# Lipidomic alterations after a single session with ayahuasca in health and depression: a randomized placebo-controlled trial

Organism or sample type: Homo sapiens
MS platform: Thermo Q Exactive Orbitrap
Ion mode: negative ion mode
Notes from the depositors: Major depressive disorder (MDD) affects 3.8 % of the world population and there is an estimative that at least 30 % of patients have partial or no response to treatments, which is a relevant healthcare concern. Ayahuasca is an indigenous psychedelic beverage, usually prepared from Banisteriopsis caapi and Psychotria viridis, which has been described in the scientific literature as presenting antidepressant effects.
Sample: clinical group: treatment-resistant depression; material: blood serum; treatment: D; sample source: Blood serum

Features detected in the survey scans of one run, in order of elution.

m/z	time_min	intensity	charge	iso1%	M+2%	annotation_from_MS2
390.0004	1.92	1.6e6	-	-	-
362.9816	1.92	1.6e6	-	-	-
472.0032	1.92	1.4e6	-	-	-
336.9639	1.92	1.4e6	1	10	7
509.0213	1.92	1.4e6	-	-	-
402.9998	1.92	1.4e6	1	16	-
116.9725	1.92	1.4e6	-	-	-
263.0124	1.92	1.4e6	-	-	-
523.0004	1.92	1.3e6	-	-	-
418.9668	1.92	1.3e6	1	12	-
440.9975	1.92	1.1e6	-	-	-
358.9947	1.92	1.1e6	-	-	-
317.0364	1.92	1.1e6	-	-	-
127.9965	1.92	1.0e6	-	-	-
444.9845	1.92	9.8e5	-	-	-
567.0056	1.92	9.7e5	-	-	-
783.0254	1.92	9.6e5	-	-	-
485.0027	1.92	9.5e5	-	-	-
605.0032	1.92	9.2e5	-	-	-
574.9934	1.92	8.8e5	-	-	-
280.9787	1.92	8.5e5	-	-	-
608.9908	1.92	8.0e5	-	-	-
686.9580	1.92	7.9e5	-	-	-
656.9963	1.92	7.6e5	-	-	-
591.0240	1.92	7.5e5	-	-	-
526.9872	1.92	7.1e5	-	-	-
500.9700	1.92	6.7e5	1	27	-
225.9942	1.92	6.0e5	-	-	-
358.9457	1.93	2.2e6	1	11	6
522.9517	1.93	1.7e6	1	23	8
320.9967	1.93	1.1e6	-	-	-
276.9428	1.93	1.0e6	-	-	-
254.9609	1.95	3.3e6	-	-	-
396.9303	1.95	1.0e6	-	-	-
463.0121	1.95	8.2e5	-	-	-
500.9155	1.95	6.7e5	-	-	-
381.0089	1.96	8.8e5	1	15	-
418.9126	1.96	8.5e5	-	-	-
146.9659	2.01	2.7e7	-	-	-
119.9470	2.01	1.6e6	-	-	-
277.2172	2.06	1.6e6	1	17	-
227.2016	2.15	4.5e6	1	14	-	C14H27O2-
327.2328	2.20	1.6e6	1	23	-
156.9907	2.30	7.2e6	1	4	7
253.2172	2.42	5.3e6	1	18	-
303.2329	2.61	3.6e6	1	21	2
279.2328	2.90	2.1e7	1	19	2
361.2359	2.90	1.0e6	1	20	-
375.2206	2.90	8.3e5	1	22	-
374.8943	2.90	8.2e5	1	29	-
232.9789	2.93	1.4e6	-	-	-
233.9241	2.94	1.2e6	-	-	-
234.9214	2.94	8.7e5	-	-	-
292.9458	2.94	8.5e5	-	-	-
310.9019	3.03	2.4e6	-	-	-
232.9245	3.05	8.0e6	-	-	-
292.8915	3.05	2.4e6	-	-	-
169.9287	3.05	1.6e6	-	-	-
370.8685	3.05	1.2e6	-	-	-
364.8889	3.11	7.9e5	-	-	-
361.1871	3.15	6.4e6	1	22	5
301.1659	3.16	6.4e6	1	13	6
209.9689	3.29	8.4e5	-	-	-
167.9316	3.30	5.2e6	-	-	-
313.9308	3.37	3.0e6	-	-	-
288.9089	3.37	1.1e6	-	-	-
456.9951	3.39	1.0e6	-	-	-
208.9345	3.44	2.4e6	-	-	-
235.9534	3.44	1.3e6	-	-	-
201.0255	3.47	2.7e7	1	11	14
283.0285	3.47	2.4e6	1	17	-
359.0145	3.47	2.3e6	1	21	17
210.9316	3.47	9.1e5	-	-	-
236.9921	3.48	4.3e6	-	-	-
254.9485	3.48	2.3e6	-	-	-
237.9923	3.48	6.5e5	1	17	-
187.0098	3.50	1.2e6	-	-	-
219.0068	3.50	8.5e5	-	-	-
220.9958	3.51	1.8e6	1	7	-
391.9080	3.51	1.2e6	-	-	-
238.9894	3.51	6.5e5	-	-	-
270.9260	3.51	6.5e5	-	-	-
374.9920	3.53	3.3e6	-	-	-
286.9119	3.56	2.5e6	-	-	-
361.2594	3.80	1.8e6	1	19	-	C19H37O6-
351.2207	3.88	1.4e6	-	-	-
255.2328	3.89	3.5e7	1	18	1
337.2359	3.90	1.3e6	1	18	-
363.2515	4.34	1.0e6	1	29	-
281.2485	4.36	2.6e7	1	19	2
377.2362	4.37	1.1e6	1	22	-
154.9473	4.76	4.6e6	-	-	-
167.9316	4.78	4.8e6	-	-	-
269.2486	4.86	1.2e6	1	19	-
141.0169	4.99	4.3e7	-	-	-
602.3463	5.18	9.9e5	1	36	-
375.1847	5.19	1.1e6	1	26	13
389.2909	5.23	7.2e6	1	22	3
695.3118	5.24	2.7e6	1	42	10
365.2461	5.24	6.1e5	1	22	36
112.9856	5.43	1.7e6	-	-	-
124.9913	5.44	2.3e6	-	-	-
389.2909	5.47	2.2e8	1	24	3
365.2462	5.47	2.5e7	1	23	32
441.2628	5.47	1.4e7	1	28	39
375.2752	5.47	5.2e6	1	24	3
353.0137	5.47	9.8e5	-	-	-
317.0368	5.47	8.7e5	1	23	16
519.2787	5.48	1.1e6	1	34	-
489.2476	5.48	1.1e6	1	26	46
380.0325	5.48	7.0e5	1	22	17
540.3211	5.48	6.6e5	1	39	-
470.2794	5.49	1.3e6	1	20	-
578.3461	5.62	2.1e6	1	32	7
313.9309	5.66	1.9e6	-	-	-
365.2669	5.77	1.0e6	1	24	-
283.2642	5.78	2.7e7	1	20	2
379.2520	5.79	1.1e6	1	24	-
391.9080	5.90	6.2e5	-	-	-
209.9689	6.10	6.4e5	-	-	-
554.3460	6.40	1.6e6	1	32	6
169.9287	6.62	1.6e6	-	-	-
167.9316	6.99	4.8e6	-	-	-
146.9659	7.00	2.5e7	1	0	-
554.3459	7.05	1.5e7	1	28	6
636.3490	7.05	9.8e5	1	34	9
417.3220	7.12	4.4e6	1	28	5	C23H45O6-
167.9316	7.13	4.7e6	-	-	-
580.3618	7.27	1.4e6	1	29	8
441.2628	7.47	1.3e7	1	25	39
519.2787	7.47	1.6e6	1	30	-
417.3221	7.48	1.3e8	1	26	4
393.2777	7.48	1.8e7	1	22	30
403.3063	7.48	3.5e6	1	25	4
420.2966	7.48	6.7e5	1	32	-
353.0135	7.48	6.1e5	1	35	69
380.0324	7.51	6.5e5	-	-	-
683.5941	8.10	1.2e6	-	-	-	C40H79N2O6-
546.2588	8.11	2.7e6	1	34	14
684.5972	8.14	6.4e5	-	-	-
468.2816	8.21	4.6e7	-	-	-
470.2796	8.21	2.6e6	-	-	-
519.2398	8.21	1.7e6	1	36	-
761.5811	8.21	1.3e6	1	50	-
857.5186	8.22	1.2e6	1	60	16
469.2837	8.25	1.3e7	-	-	-
844.6078	8.26	8.1e5	-	-	-	PC 36:2, C44H84NO8P [M+CH3COO]-
833.5189	8.27	1.1e6	1	45	-	PI 34:2, C43H79O13P [M-H]-
521.2369	8.31	6.9e5	-	-	-
489.2472	8.38	2.2e6	1	32	-
471.2810	8.38	7.7e5	-	-	-
279.2329	8.39	8.1e5	-	-	-
506.2429	8.44	7.1e5	1	41	-
443.2471	8.46	5.4e6	1	33	13
503.2134	8.46	9.3e5	1	45	16
661.5256	8.47	1.2e6	1	60	-
479.2240	8.47	1.1e6	1	42	45
459.3278	8.56	7.2e5	1	46	-
686.5685	8.56	6.2e5	-	-	-
146.9659	8.64	1.1e7	-	-	-
445.3533	8.67	3.8e6	1	30	-
909.5508	8.69	6.3e5	1	54	-
405.2860	8.70	9.3e6	-	-	-
835.5346	8.70	1.6e6	1	43	-	PI 34:1, C43H81O13P [M-H]-
389.3092	8.71	1.1e7	1	27	-
479.3223	8.71	1.3e6	-	-	-
543.2294	8.71	7.8e5	-	-	-
112.9856	8.74	2.7e6	-	-	-
365.2662	8.74	7.5e5	-	-	-
396.3477	8.75	1.2e6	-	-	-
594.2786	8.75	1.1e6	-	-	-
491.2433	8.75	8.6e5	-	-	-
441.2630	8.76	3.1e7	1	27	38
406.2889	8.76	2.5e6	-	-	-
885.5500	8.78	8.4e6	1	47	14
519.2788	8.78	4.7e6	1	30	8
465.2729	8.78	2.2e6	-	-	-
465.2629	8.78	7.3e5	1	42	-
465.2797	8.80	1.9e6	1	31	-
517.2657	8.82	1.0e6	1	40	-
544.2862	8.83	1.2e6	1	36	-
483.2634	8.83	1.1e6	1	46	-
853.5891	8.83	9.3e5	1	66	-
603.2508	8.83	8.9e5	1	52	-
670.2972	8.83	7.2e5	-	-	-
861.5502	8.84	3.4e6	1	44	12	PI 36:2, C45H83O13P [M-H]-
494.3413	8.84	2.1e6	-	-	-
689.5577	8.84	2.0e6	1	50	16
547.3130	8.84	1.1e6	-	-	-
539.3248	8.84	8.4e5	-	-	-
466.2747	8.84	7.1e5	-	-	-
141.0169	8.86	5.0e7	-	-	-
146.9659	8.86	9.9e6	-	-	-
556.3041	8.89	1.1e6	-	-	-
543.2846	8.90	2.8e6	-	-	-
453.2881	8.91	1.3e6	-	-	-
407.2825	8.91	6.8e5	-	-	-
675.2906	8.91	6.3e5	-	-	-
507.4778	8.95	6.7e5	-	-	-
465.3073	9.03	3.1e8	1	34	7
